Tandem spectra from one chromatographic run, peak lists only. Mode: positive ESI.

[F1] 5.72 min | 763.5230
STRONG (above 25% of base peak): 763.531 | WEAK (below 25%): 228.157 279.227 396.675 537.367 577.913 578.399 623.907 633.969 634.469 634.944 643.482 690.997 691.494 697.985 698.467 746.817 754.536 754.568 755.018 755.523 756.032

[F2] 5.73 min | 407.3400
STRONG (above 25% of base peak): 95.087 107.091 109.100 114.090 119.088 133.099 147.120 149.137 159.116 161.134 163.158 171.054 187.147 189.166 191.183 201.162 203.187 227.174 227.180 257.228 285.006 389.308

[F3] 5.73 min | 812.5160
STRONG (above 25% of base peak): 133.086 795.498 796.501 812.522 | WEAK (below 25%): 81.068 89.061 113.097 177.110 177.121 221.139 231.158 245.148 265.165 319.208 319.218 325.299 381.267 425.276 513.332 531.346 763.525 795.528

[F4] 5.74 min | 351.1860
STRONG (above 25% of base peak): 93.071 109.102 121.106 126.098 133.099 151.079 159.119 171.122 185.135 191.103 199.153 209.145 212.227 259.200 269.189 272.178 287.196 287.214 288.202 310.155 333.215 351.186

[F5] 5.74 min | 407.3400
STRONG (above 25% of base peak): 109.100 121.102 133.100 135.118 147.115 151.149 159.121 163.054 201.167 203.184 210.148 215.180 217.199 225.106 229.073 243.217 269.226 309.165 360.193 369.204 390.218 390.307

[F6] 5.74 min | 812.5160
STRONG (above 25% of base peak): 133.086 795.485 795.510 796.498 812.514 | WEAK (below 25%): 89.061 99.085 143.108 177.106 177.120 221.137 231.161 231.181 265.167 275.183 275.196 319.216 320.226 469.311 601.375 740.587 764.044

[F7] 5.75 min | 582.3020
STRONG (above 25% of base peak): 492.268

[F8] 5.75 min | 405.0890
STRONG (above 25% of base peak): 207.067 265.108 | WEAK (below 25%): 114.093 141.126 149.018 149.027 149.063 181.051 189.060 189.069 192.172 208.064 217.094 266.104 266.116 277.153 305.103 307.207 327.195 347.100 364.169 367.216

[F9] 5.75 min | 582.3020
STRONG (above 25% of base peak): 582.322 | WEAK (below 25%): 582.224 582.366

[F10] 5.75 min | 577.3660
STRONG (above 25% of base peak): 89.060 89.065 100.112 102.072 133.083 133.093 133.101 155.104 177.115 221.142 228.137 230.149 331.755 453.671 470.279 486.726 497.847 545.773 554.727 555.222 569.316 570.738

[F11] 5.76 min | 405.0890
STRONG (above 25% of base peak): 149.025 189.055 207.067 265.106 265.118 | WEAK (below 25%): 101.061 126.103 127.051 131.094 159.122 194.167 208.074 228.037 262.140 266.109 285.094 291.083 305.098 323.066 323.100 342.224 356.016

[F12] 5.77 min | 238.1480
STRONG (above 25% of base peak): 83.087 110.092 110.099 111.081 138.092 222.124 223.137 224.149 | WEAK (below 25%): 68.050 91.055 93.067 93.073 94.073 95.083 125.109 128.104 139.081 181.093 182.094 195.112 196.123 210.130

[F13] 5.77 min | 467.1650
STRONG (above 25% of base peak): 436.227 | WEAK (below 25%): 114.090 114.101 125.102 149.031 170.123 171.123 198.908 217.155 235.094 243.120 243.132 245.132 248.060 299.120 315.164 364.406 386.098 430.737 431.314 432.248 450.171

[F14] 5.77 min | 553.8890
STRONG (above 25% of base peak): 96.087 114.091 193.063 228.161 268.216 324.762 327.204 388.291 425.327 454.333 536.206 537.222 | WEAK (below 25%): 210.119 300.262 334.270 337.212 453.851 481.865 482.378 490.189 536.073 546.419

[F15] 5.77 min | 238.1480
STRONG (above 25% of base peak): 83.087 93.069 110.094 110.100 222.130 223.139 | WEAK (below 25%): 79.059 82.065 91.055 93.077 95.087 111.077 111.083 128.105 138.092 139.016 165.067 194.101 196.115 208.120 210.129 222.118

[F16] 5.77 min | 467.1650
STRONG (above 25% of base peak): 436.225 | WEAK (below 25%): 112.114 114.099 124.074 128.137 196.128 209.167 213.087 213.159 268.210 292.183 303.141 303.170 334.185 354.169 402.788 408.237 412.188 432.259 449.306 450.210 450.262

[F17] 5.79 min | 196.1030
STRONG (above 25% of base peak): 82.028 114.056 | WEAK (below 25%): 71.052 72.086 72.938 82.034 83.027 83.033 83.086 84.945 85.030 113.968 115.058 137.969 141.067 180.083 181.070 181.084 181.093

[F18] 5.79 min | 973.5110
STRONG (above 25% of base peak): 453.335 471.346 489.361 490.360 665.389 827.443 | WEAK (below 25%): 221.189 221.206 233.154 407.329 425.339 435.327 437.346 443.351 453.351 454.339 471.368 472.353 629.368 647.371 666.388 973.498

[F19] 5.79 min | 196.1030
STRONG (above 25% of base peak): 82.029 114.053 114.061 114.065 | WEAK (below 25%): 72.938 79.060 83.085 85.033 86.062 93.073 96.045 107.093 112.995 113.965 115.057 133.108 141.065 141.074 166.075 181.089 182.084 193.091

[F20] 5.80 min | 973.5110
STRONG (above 25% of base peak): 453.335 471.351 489.358 490.363 665.393 666.395 827.443 973.511 | WEAK (below 25%): 233.156 409.347 425.347 435.329 443.355 453.348 454.342 471.372 472.356 611.360 647.388 666.423 828.434 828.470

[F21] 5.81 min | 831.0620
STRONG (above 25% of base peak): 831.064 | WEAK (below 25%): 284.086 508.994 627.359 666.810 690.356 691.033 700.267 750.823 766.329 812.025 817.411

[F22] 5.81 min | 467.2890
STRONG (above 25% of base peak): 266.248 284.260 | WEAK (below 25%): 267.253 285.264 436.225

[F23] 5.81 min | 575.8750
STRONG (above 25% of base peak): 112.115 114.091 123.084 210.157 228.165 261.087 304.145 312.256 324.749 324.772 391.076 397.291 401.156 442.235 457.191 485.343 487.135 507.360 531.287 545.376 555.401 567.771

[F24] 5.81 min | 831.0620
STRONG (above 25% of base peak): 831.065 | WEAK (below 25%): 131.070 221.153 375.218 509.462 510.254 527.218 566.214 579.367 585.662 593.170 611.292 646.368 663.133 665.348 683.104 718.111 721.965 735.285 760.305 815.934 825.777

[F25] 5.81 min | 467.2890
STRONG (above 25% of base peak): 266.249 284.259 | WEAK (below 25%): 267.254 285.264 436.223

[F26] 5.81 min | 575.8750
STRONG (above 25% of base peak): 114.089 133.073 133.086 219.137 228.169 332.172 349.799 403.788 404.660 428.342 446.285 454.010 454.329 461.843 466.253 475.297 483.187 490.315 511.529 516.332 523.220 553.929

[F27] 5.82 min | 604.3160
STRONG (above 25% of base peak): 586.271

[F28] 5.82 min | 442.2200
STRONG (above 25% of base peak): 112.121 114.093 114.101 121.077 147.055 159.034 189.102 203.125 266.107 285.142 306.211 308.254 309.254 323.243 398.234 408.171 411.070 424.282 425.166 425.182 425.280 426.215

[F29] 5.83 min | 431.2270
STRONG (above 25% of base peak): 114.092 129.046 135.091 137.021 143.107 149.026 177.089 208.067 257.030 285.137 311.176 333.175 349.166 349.189 350.226 393.206 393.220 397.224 407.233 414.197 414.251 414.312

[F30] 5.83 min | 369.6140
STRONG (above 25% of base peak): 114.093 172.076 191.072 | WEAK (below 25%): 100.113 111.044 119.049 132.085 138.138 148.123 151.076 170.121 195.056 196.174 220.186 227.183 233.136 235.143 267.138 270.132 326.272 352.127 352.226

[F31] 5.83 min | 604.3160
STRONG (above 25% of base peak): 462.028 561.122 586.260

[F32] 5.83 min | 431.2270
STRONG (above 25% of base peak): 207.067 333.200 349.184 431.232 | WEAK (below 25%): 109.105 112.113 114.097 125.066 149.023 170.077 170.120 212.796 227.141 235.043 245.138 261.132 280.093 303.092 350.179 393.215 414.178 414.302

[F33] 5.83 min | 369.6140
STRONG (above 25% of base peak): 114.094 191.073 | WEAK (below 25%): 83.084 100.111 100.116 126.129 147.043 148.120 152.139 196.181 212.186 225.091 229.099 233.058 237.101 289.160 289.212 312.259 315.105 324.191 329.139 353.250

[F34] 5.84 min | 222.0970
STRONG (above 25% of base peak): 206.098 207.105 | WEAK (below 25%): 165.072 166.081 178.049 190.068 191.074 208.108 208.120

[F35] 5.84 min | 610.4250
STRONG (above 25% of base peak): 114.096 228.158 341.255 397.324 425.330 460.286 481.369 488.378 510.378 510.877 537.924 538.425 538.923 545.419 545.900 593.133 593.168 601.933 601.953 602.936 604.503 610.417

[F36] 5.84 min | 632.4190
STRONG (above 25% of base peak): 114.090 141.064 218.068 229.124 299.113 314.186 356.186 376.170 390.041 401.192 432.856 472.865 473.382 488.862 491.230 493.370 499.287 515.274 564.392 594.172 616.209 616.805

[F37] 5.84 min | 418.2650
STRONG (above 25% of base peak): 213.073 314.156 318.211 336.214 374.111 | WEAK (below 25%): 149.022 173.097 182.125 207.071 210.161 213.090 241.133 245.140 254.207 281.239 318.199 361.168 372.082 372.096 377.202 389.119 401.082

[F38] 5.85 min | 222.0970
STRONG (above 25% of base peak): 206.101 207.106 | WEAK (below 25%): 67.056 94.043 94.950 96.973 100.930 110.059 123.084 145.104 147.005 165.066 165.077 166.078 179.053 179.081 191.079 192.085 204.086 208.108 220.103 220.114

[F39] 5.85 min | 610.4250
STRONG (above 25% of base peak): 209.169 228.167 298.080 341.257 365.277 397.294 427.119 453.356 453.862 454.338 467.348 481.376 481.881 510.383 519.720 537.915 538.427 550.065 581.328 601.451 601.942 602.439

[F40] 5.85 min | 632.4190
STRONG (above 25% of base peak): 210.142 228.163 229.173 275.703 280.234 299.106 352.245 389.098 396.817 397.243 451.361 473.120 500.305 519.266 521.710 554.414 568.269 573.386 573.996 597.392 614.369 615.819

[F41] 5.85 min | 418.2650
STRONG (above 25% of base peak): 175.144 184.076 187.084 207.064 213.078 256.207 336.217 418.270 | WEAK (below 25%): 153.098 173.093 189.161 201.168 216.112 222.144 241.210 243.140 311.079 319.176 320.222 321.134 336.087 383.231

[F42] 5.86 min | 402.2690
STRONG (above 25% of base peak): 149.025 171.005 207.066 229.049 384.299 | WEAK (below 25%): 77.044 83.086 110.097 133.101 159.114 197.128 217.092 229.196 230.053 239.178 257.191 273.172 275.200 302.217 345.200 385.290 402.269

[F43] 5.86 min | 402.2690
STRONG (above 25% of base peak): 149.024 171.007 207.063 229.046 229.056 | WEAK (below 25%): 83.086 95.085 112.109 112.118 197.056 207.075 208.064 229.197 273.168 275.199 330.090 331.131 345.188 384.127 384.297 385.290 385.311

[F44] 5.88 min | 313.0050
STRONG (above 25% of base peak): 267.032 | WEAK (below 25%): 131.086 159.080 173.071 268.028 268.041 295.026 296.030

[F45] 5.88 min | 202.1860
STRONG (above 25% of base peak): 77.038 91.052 93.074 117.073 119.046 121.034 128.068 131.085 135.133 142.082 144.041 145.030 149.023 157.067 157.080 157.099 161.109 162.029 169.165 172.078 174.125 184.203

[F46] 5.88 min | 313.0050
STRONG (above 25% of base peak): 267.031 | WEAK (below 25%): 96.050 99.026 107.084 121.031 128.077 136.128 159.082 161.135 167.057 185.139 215.947 232.180 267.078 268.037 268.112 278.257 295.017 295.027 295.050 295.175 296.026

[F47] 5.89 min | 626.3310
STRONG (above 25% of base peak): 487.089 508.077 578.013 608.313

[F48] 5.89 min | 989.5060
STRONG (above 25% of base peak): 453.336 457.367 471.346 475.375 | WEAK (below 25%): 159.033 163.065 191.179 321.083 335.069 339.092 353.071 454.340 458.384 472.349 473.370 474.374 476.386 629.381 630.383 647.373 827.451 989.513

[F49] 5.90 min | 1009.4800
STRONG (above 25% of base peak): 479.768 671.377 671.409 819.741 866.302 938.300 997.200 | WEAK (below 25%): 235.215 495.363 617.318 672.379 697.853 700.712 706.371 761.408 827.441 887.787 945.146 948.388 966.089 968.220 991.332

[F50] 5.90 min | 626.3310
STRONG (above 25% of base peak): 209.169 366.106 389.039 423.217 425.201 478.542 510.186 585.124 595.874

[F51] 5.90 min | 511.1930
STRONG (above 25% of base peak): 99.047 114.097 131.091 162.130 215.041 220.193 255.115 265.107 272.033 275.056 287.153 333.215 344.124 350.018 353.019 377.274 385.209 412.221 415.254 471.198 476.308 490.270

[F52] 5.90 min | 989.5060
STRONG (above 25% of base peak): 453.338 471.348 472.357 | WEAK (below 25%): 163.063 321.085 339.095 353.066 441.335 454.341 455.358 456.358 457.358 457.375 474.374 475.376 615.405 629.374 630.372 647.383 665.385 827.444 989.515

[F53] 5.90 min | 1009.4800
STRONG (above 25% of base peak): 228.181 367.120 473.333 489.311 495.341 523.223 537.112 560.025 573.972 618.252 671.393 706.228 714.859 755.770 779.712 825.319 845.154 909.303 923.800 931.643 979.673 1001.015

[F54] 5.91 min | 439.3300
STRONG (above 25% of base peak): 147.119 149.023 175.148 189.163 191.180 203.181 204.183 207.065 | WEAK (below 25%): 95.091 107.084 109.106 112.110 112.118 114.087 121.106 133.104 135.116 149.132 161.132 205.194 217.198 439.335

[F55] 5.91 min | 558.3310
STRONG (above 25% of base peak): 215.129 | WEAK (below 25%): 89.059 133.085 216.130 259.153 259.169 303.184 347.210 348.207 397.093 408.088 409.092 410.101 435.256 436.310 443.303 485.846 486.362 515.277 515.299 523.314 523.335

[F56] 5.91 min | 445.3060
STRONG (above 25% of base peak): 96.083 114.092 114.099 220.194 333.285 445.311 | WEAK (below 25%): 147.129 149.028 171.125 196.180 203.075 210.153 212.184 220.182 228.158 229.006 265.228 293.113 300.088 305.167 346.770 413.375

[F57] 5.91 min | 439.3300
STRONG (above 25% of base peak): 147.120 149.024 189.166 191.186 203.183 207.069 | WEAK (below 25%): 95.085 107.086 112.110 112.118 114.093 119.085 123.116 133.098 135.116 137.142 149.131 175.147 204.189 217.195 243.178 288.204

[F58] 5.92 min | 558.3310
STRONG (above 25% of base peak): 215.129 | WEAK (below 25%): 114.090 133.086 216.130 242.128 259.158 260.158 303.183 341.245 347.213 391.238 396.080 397.088 397.102 408.079 409.092 459.281 479.363 515.029 515.288 541.294 558.331

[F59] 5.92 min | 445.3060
STRONG (above 25% of base peak): 114.093 219.165 | WEAK (below 25%): 100.118 115.093 153.094 196.171 213.198 219.173 224.129 268.211 301.242 309.251 322.253 326.278 333.280 335.214 343.100 381.313 387.200 414.234 429.071 445.307

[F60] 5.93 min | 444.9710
STRONG (above 25% of base peak): 100.113 114.092 196.174 322.248 386.151 427.222 | WEAK (below 25%): 100.077 115.102 171.078 207.076 210.157 223.148 228.158 229.049 337.723 348.115 363.150 370.155 381.302 399.086 423.354 439.391

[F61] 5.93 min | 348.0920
STRONG (above 25% of base peak): 83.089 106.073 131.088 147.076 147.086 163.127 177.092 179.072 249.132 267.149 292.236 | WEAK (below 25%): 138.062 159.073 174.093 175.072 183.117 184.116 185.103 192.135 205.117 265.198 307.147

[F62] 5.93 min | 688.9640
STRONG (above 25% of base peak): 141.018 347.191 371.278 403.235 435.229 444.233 455.208 488.383 556.062 563.318 602.442 608.230 610.955 611.773 634.333 636.483 642.449 663.315 667.425 671.121 680.460 685.144

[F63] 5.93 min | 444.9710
STRONG (above 25% of base peak): 100.115 114.094 114.103 | WEAK (below 25%): 100.110 112.112 182.152 195.150 201.132 210.152 213.204 220.186 228.166 229.049 245.189 275.200 277.231 282.120 309.299 322.242 333.274 364.123 424.211

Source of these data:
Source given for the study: cover crops
Preparation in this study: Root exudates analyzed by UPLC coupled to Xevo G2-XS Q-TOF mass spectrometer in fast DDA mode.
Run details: material: root exudate
Data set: CoverCrop RootExudates LCMS/MS DDA
